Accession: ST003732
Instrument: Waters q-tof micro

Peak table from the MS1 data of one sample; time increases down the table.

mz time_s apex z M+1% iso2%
1143.966 562 2.4e3 - - -
1151.057 562 2.0e3 - - -
1123.038 562 7.3e3 1 72 -
1128.979 562 1.4e3 - - -
1138.048 562 1.4e3 - - -
1097.023 562 9.8e3 1 96 -
1075.958 562 5.7e3 - - -
1091.936 562 5.3e3 1 68 45
1128.999 562 2.0e3 - - -
1047.994 562 1.8e3 - - -
1049.946 562 7.1e3 1 79 33
1102.980 562 2.9e3 1 37 -
1074.014 562 1.9e3 - - -
1086.035 562 1.9e3 1 98 -
1112.030 562 1.8e3 - - -
301.144 562 1.4e3 - - -
1176.068 563 2.1e3 - - -
1065.921 563 5.6e3 1 79 39
1086.014 563 2.5e3 1 74 29
1169.978 563 1.4e3 - - -
326.378 564 1.6e3 - - -
1147.046 564 1.7e3 - - -
1151.053 564 1.9e3 - - -
1099.043 564 1.5e3 - - -
181.035 564 1.4e3 - - -
1039.902 565 3.3e3 1 83 -
860.822 565 3.0e3 - - -
933.782 565 7.3e3 1 57 34
1023.930 565 4.3e3 1 86 -
907.769 565 3.5e3 1 79 37
891.789 565 2.9e3 1 70 -
891.822 565 1.5e3 - - -
917.808 565 5.8e3 1 66 20
891.798 565 3.5e3 - - -
895.831 565 2.2e3 1 56 -
1151.069 565 1.8e3 - - -
834.806 565 1.5e3 - - -
722.497 565 1.4e3 - - -
861.828 565 2.3e3 1 33 -
944.843 565 1.6e3 - - -
